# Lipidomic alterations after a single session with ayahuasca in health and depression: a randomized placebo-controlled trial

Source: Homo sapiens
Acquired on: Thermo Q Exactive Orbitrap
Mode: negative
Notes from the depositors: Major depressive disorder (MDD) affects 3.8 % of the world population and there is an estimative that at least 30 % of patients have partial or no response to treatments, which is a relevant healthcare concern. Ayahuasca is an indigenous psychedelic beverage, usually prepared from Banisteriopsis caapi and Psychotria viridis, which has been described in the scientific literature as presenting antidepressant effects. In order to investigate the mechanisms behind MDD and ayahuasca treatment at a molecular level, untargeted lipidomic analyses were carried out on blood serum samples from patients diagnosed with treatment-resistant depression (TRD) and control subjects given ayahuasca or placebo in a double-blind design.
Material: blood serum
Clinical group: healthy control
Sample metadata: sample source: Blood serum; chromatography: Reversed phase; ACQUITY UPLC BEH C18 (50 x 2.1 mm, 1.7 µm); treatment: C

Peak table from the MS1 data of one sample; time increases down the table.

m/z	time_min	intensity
750.5564	11.12	3.7e5
429.2130	11.12	2.6e5
749.5529	11.13	4.2e5
144.1110	11.13	2.3e5
1067.5512	11.13	2.3e5
184.0980	11.13	1.9e5
881.6216	11.14	4.1e5
909.5640	11.14	3.9e5
1063.5742	11.14	3.2e5
722.6672	11.14	2.9e5
1004.6095	11.14	2.7e5
676.2930	11.14	2.5e5
188.0353	11.14	2.3e5
380.0330	11.14	2.2e5
585.3314	11.14	2.1e5
485.3082	11.14	2.1e5
447.2241	11.14	1.8e5
1003.5528	11.15	4.1e5
925.5777	11.15	3.7e5
889.5125	11.15	2.9e5
173.1183	11.15	2.9e5
951.5644	11.15	2.4e5
660.5531	11.15	2.3e5
301.0778	11.15	2.0e5
578.5965	11.16	3.4e5
125.0432	11.16	2.9e5
1007.5837	11.16	2.9e5
621.0017	11.16	2.8e5
327.1451	11.16	2.6e5
466.4712	11.16	2.2e5
287.1503	11.18	2.3e5
1004.5551	11.19	4.1e5
338.2397	11.19	2.5e5
882.6242	11.19	2.3e5
926.5793	11.20	3.7e5
875.5722	11.20	3.6e5
702.5967	11.20	3.3e5
270.2522	11.20	2.3e5
345.2282	11.20	2.2e5
592.6125	11.21	3.0e5
385.1875	11.21	2.6e5
411.3483	11.21	2.5e5
391.1976	11.21	2.4e5
1003.6065	11.22	3.6e5
479.4837	11.22	3.0e5
257.0520	11.22	2.9e5
150.0017	11.22	2.4e5
668.6030	11.22	2.0e5
1006.5820	11.24	3.3e5
800.5567	11.24	2.6e5
868.6076	11.24	2.6e5
325.2385	11.24	2.3e5
1008.5845	11.24	2.2e5
203.9826	11.24	1.9e5
963.5513	11.25	4.2e5
355.0108	11.25	2.9e5
419.2653	11.25	2.3e5
473.2396	11.25	2.0e5
842.5919	11.26	4.3e5
871.5926	11.26	3.1e5
850.6332	11.26	3.0e5
756.5682	11.26	2.4e5
428.5811	11.26	2.1e5
155.1078	11.26	2.0e5
187.0098	11.27	3.1e5
898.6108	11.27	2.9e5
748.5848	11.27	2.8e5
184.0979	11.27	2.7e5
1076.5933	11.27	2.4e5
977.9225	11.27	2.3e5
102.8510	11.27	2.2e5
964.5515	11.28	2.5e5
1007.6331	11.28	2.2e5
198.9756	11.28	2.1e5
352.9482	11.28	1.8e5
987.5981	11.30	4.7e5
399.2388	11.30	3.2e5
873.5884	11.30	2.9e5
285.0263	11.30	2.9e5
535.5457	11.30	2.6e5
396.9830	11.30	2.0e5
215.0099	11.30	1.8e5
905.5854	11.31	4.4e5
507.4783	11.31	3.2e5
1111.5691	11.31	3.1e5
804.5158	11.31	2.9e5
358.9619	11.31	2.8e5
401.1816	11.31	2.7e5
379.1980	11.31	2.5e5
832.5872	11.31	2.1e5
494.3412	11.32	2.3e5
297.1346	11.32	1.8e5
131.0714	11.32	1.6e5
806.6180	11.33	4.9e5
445.2083	11.33	2.8e5
301.0107	11.33	2.1e5
849.6314	11.34	4.5e5
782.5915	11.34	3.8e5
469.0295	11.34	3.4e5
801.5520	11.34	3.2e5
843.8534	11.34	3.2e5
287.0448	11.34	2.9e5
1075.5921	11.34	2.5e5
980.6052	11.36	4.1e5
740.5237	11.36	2.9e5
489.1909	11.36	2.2e5
209.0671	11.36	2.0e5
300.0809	11.37	3.1e5
406.2885	11.37	2.5e5
432.9508	11.37	2.2e5
357.2283	11.37	2.1e5
485.3084	11.37	2.0e5
651.2466	11.37	1.9e5
699.6152	11.38	4.4e5
144.1111	11.38	2.6e5
383.1438	11.38	2.6e5
170.9112	11.38	2.1e5
419.2401	11.38	2.1e5
188.0354	11.38	1.9e5
461.2757	11.39	2.7e5
183.0331	11.39	2.1e5
280.9790	11.40	3.4e5
521.5303	11.40	3.3e5
297.0082	11.40	3.0e5
457.9991	11.40	2.0e5
178.9783	11.40	1.9e5
593.2772	11.42	3.5e5
311.2229	11.42	2.2e5
143.0349	11.42	1.8e5
150.0019	11.42	1.7e5
387.2757	11.42	1.7e5
180.0666	11.42	1.7e5
661.6872	11.43	4.8e5
662.6908	11.43	3.5e5
273.0984	11.43	2.4e5
377.9669	11.43	2.2e5
253.1441	11.43	1.9e5
352.2132	11.43	1.8e5
675.7026	11.44	4.7e5
305.1761	11.44	2.2e5
317.1243	11.44	2.1e5
126.0925	11.44	1.5e5
885.9011	11.45	3.2e5
125.0432	11.45	2.7e5
369.1279	11.45	2.6e5
341.2229	11.45	2.0e5
182.9886	11.45	2.0e5
309.2052	11.46	3.0e5
297.1347	11.46	2.0e5
125.0972	11.46	1.8e5
470.2793	11.48	3.9e5
126.9051	11.48	1.7e5
311.2594	11.49	2.5e5
670.5741	11.49	2.4e5
144.1111	11.49	2.1e5
329.1971	11.49	1.8e5
321.1115	11.49	1.5e5
141.0227	11.50	3.6e5
215.0101	11.50	2.1e5
171.0664	11.50	2.0e5
391.2339	11.50	1.7e5
591.6084	11.50	1.6e5
703.7337	11.51	3.7e5
549.5615	11.51	2.8e5
187.1341	11.51	2.6e5
202.9970	11.51	2.6e5
717.7490	11.52	4.4e5
519.1491	11.52	2.4e5
467.2058	11.52	2.2e5
141.0615	11.52	1.6e5
141.0112	11.53	3.4e5
264.1607	11.53	2.4e5
627.0183	11.53	2.1e5
217.0880	11.53	1.8e5
501.2707	11.53	1.7e5
359.2442	11.55	2.4e5
101.0608	11.55	2.2e5
471.2596	11.55	2.1e5
337.1423	11.55	2.0e5
563.5770	11.55	2.0e5
149.0607	11.55	1.8e5
483.1737	11.55	1.7e5
353.1734	11.56	2.0e5
401.2545	11.56	1.8e5
178.9782	11.56	1.6e5
847.6522	11.57	3.5e5
531.2825	11.57	2.8e5
475.1747	11.57	2.6e5
476.9840	11.57	1.9e5
357.2284	11.58	2.5e5
325.1658	11.58	1.8e5
745.7805	11.60	3.3e5
485.3089	11.60	1.9e5
271.1554	11.61	2.7e5
349.1425	11.61	2.4e5
419.2398	11.61	1.9e5
431.1918	11.61	1.9e5
387.2753	11.61	1.9e5
461.3124	11.61	1.8e5
187.0612	11.61	1.5e5
338.2396	11.62	3.0e5
297.1346	11.62	2.3e5
321.1112	11.62	2.1e5
466.4344	11.62	1.6e5
335.1267	11.63	1.9e5
301.1295	11.64	4.2e5
183.1026	11.64	3.7e5
361.2235	11.64	3.5e5
759.7968	11.64	3.0e5
445.2081	11.64	2.8e5
447.2714	11.64	2.5e5
337.2055	11.64	2.5e5
353.1996	11.64	2.1e5
359.9391	11.64	2.0e5
320.1099	11.64	1.8e5
243.1966	11.64	1.7e5
131.0713	11.64	1.6e5
362.9819	11.66	3.5e5
141.0226	11.66	3.1e5
523.2562	11.66	2.6e5
459.2238	11.66	2.4e5
385.2233	11.66	2.3e5
394.2709	11.66	2.0e5
425.1950	11.66	1.7e5
787.8272	11.68	2.9e5
287.0448	11.68	2.3e5
465.9869	11.68	2.1e5
413.2545	11.68	1.9e5
469.1577	11.68	1.9e5
453.3951	11.69	3.7e5
397.3322	11.69	2.8e5
311.1501	11.69	2.3e5
669.2958	11.69	1.8e5
117.0558	11.69	1.7e5
621.0011	11.70	3.6e5
419.2651	11.70	2.9e5
383.1438	11.70	2.8e5
273.0983	11.70	2.5e5
491.2489	11.70	2.4e5
311.1271	11.70	2.3e5
801.8428	11.70	2.3e5
477.3247	11.70	2.3e5
282.2522	11.70	2.2e5
441.0179	11.70	2.2e5
110.9758	11.70	2.1e5
202.9969	11.70	2.0e5
381.1685	11.70	1.9e5
501.3067	11.70	1.9e5
1163.8944	11.70	1.8e5
301.2022	11.72	3.6e5
687.5720	11.72	2.6e5
365.2364	11.72	2.4e5
111.0452	11.72	2.2e5
515.3002	11.72	2.0e5
369.1919	11.72	2.0e5
267.1239	11.72	1.9e5
439.3791	11.72	1.6e5
269.1396	11.73	3.1e5
495.4421	11.73	2.6e5
135.0452	11.73	2.4e5
411.1791	11.73	2.2e5
144.1111	11.73	2.2e5
145.0869	11.73	1.8e5
215.1289	11.74	3.9e5
791.5423	11.74	2.7e5
297.1706	11.74	2.6e5
475.2550	11.75	4.3e5
155.1078	11.75	3.7e5
415.1975	11.75	3.7e5
401.1815	11.75	3.3e5
355.2854	11.75	3.2e5
200.1738	11.75	3.1e5
269.1031	11.75	1.7e5
343.1763	11.76	4.8e5
547.3114	11.76	3.5e5
108.9965	11.76	2.4e5
397.2236	11.76	2.1e5
355.2125	11.76	2.1e5
627.0179	11.76	1.8e5
829.8751	11.76	1.8e5
413.3275	11.76	1.7e5
515.3221	11.76	1.5e5
241.1809	11.78	3.4e5
352.2130	11.78	2.1e5
405.2498	11.78	1.9e5
698.5132	11.79	4.1e5
501.2708	11.79	2.8e5
347.2076	11.79	2.5e5
195.1027	11.79	2.1e5
668.6030	11.79	1.9e5
170.9113	11.79	1.9e5
291.1452	11.79	1.7e5
283.1185	11.80	2.7e5
253.1076	11.80	2.7e5
477.2338	11.80	2.4e5
431.2651	11.80	2.2e5
382.3409	11.80	2.2e5
467.3739	11.80	1.8e5
198.9755	11.80	1.6e5
234.1580	11.80	1.6e5
242.2207	11.81	4.8e5
341.2333	11.81	4.3e5
366.2708	11.81	4.0e5
417.3226	11.81	3.9e5
271.1917	11.81	3.8e5
419.2285	11.81	3.8e5
173.0819	11.81	3.6e5
517.3015	11.81	2.8e5
549.5251	11.81	2.7e5
531.3173	11.81	2.7e5
509.3541	11.81	2.5e5
445.2080	11.81	2.4e5
167.0713	11.81	2.2e5
519.1491	11.81	2.0e5
287.0448	11.81	1.9e5
457.9989	11.81	1.9e5
439.3795	11.81	1.8e5
391.2340	11.81	1.7e5
790.5390	11.82	4.4e5
489.2706	11.82	3.6e5
255.0878	11.82	2.9e5
479.3227	11.82	2.4e5
724.5283	11.82	2.3e5
168.0302	11.82	2.1e5
247.1186	11.82	2.0e5
475.2909	11.82	2.0e5
843.8893	11.82	1.7e5
473.2783	11.84	4.4e5
311.2228	11.84	2.8e5
359.2440	11.84	2.6e5
317.1244	11.84	2.1e5
150.0019	11.84	2.0e5
371.2439	11.84	2.0e5
670.5739	11.84	1.9e5
353.2159	11.84	1.8e5
422.2051	11.84	1.4e5
298.2468	11.85	4.4e5
320.1100	11.85	2.4e5
494.2243	11.85	2.2e5
287.2229	11.85	1.8e5
321.1110	11.85	1.8e5
315.2540	11.86	2.4e5
231.1238	11.86	2.4e5
149.0608	11.86	2.3e5
438.1984	11.86	2.1e5
381.1684	11.86	1.8e5
227.1654	11.87	4.9e5
215.1653	11.87	4.4e5
294.1794	11.87	3.8e5
383.2805	11.87	3.7e5
387.2389	11.87	2.4e5
452.2135	11.87	2.2e5
101.0608	11.87	2.0e5
394.2709	11.87	2.0e5
509.4208	11.87	1.8e5
339.3267	11.88	4.8e5
389.2183	11.88	4.4e5
371.1713	11.88	4.1e5
371.2076	11.88	3.9e5
457.2808	11.88	3.1e5
127.0765	11.88	3.0e5
197.9632	11.88	2.8e5
341.1604	11.88	2.7e5
126.9050	11.88	2.4e5
355.2126	11.88	2.0e5
153.0921	11.90	3.2e5
425.1953	11.90	1.8e5
277.1294	11.90	1.8e5
464.0158	11.90	1.8e5
424.3879	11.91	2.6e5
116.9286	11.91	2.2e5
369.1282	11.91	2.1e5
400.9982	11.91	2.0e5
411.3113	11.91	1.9e5
403.1972	11.92	4.9e5
112.0768	11.92	2.9e5
367.1528	11.92	2.7e5
144.1110	11.92	2.6e5
337.2055	11.92	2.3e5
369.2646	11.92	2.3e5
323.1265	11.92	2.0e5
295.0954	11.92	1.8e5
261.1709	11.92	1.7e5
669.2953	11.92	1.7e5
340.2938	11.93	2.8e5
383.3166	11.93	2.0e5
395.3531	11.93	1.8e5
194.9887	11.93	1.7e5
515.2848	11.93	1.7e5
313.2386	11.94	3.8e5
213.0156	11.94	3.4e5
204.0000	11.94	3.2e5
435.2232	11.94	2.1e5
325.2384	11.96	4.1e5
347.1713	11.96	3.8e5
450.1982	11.96	3.0e5
241.0714	11.96	2.7e5
357.1559	11.96	2.5e5
687.5716	11.96	2.3e5
392.1563	11.96	2.1e5
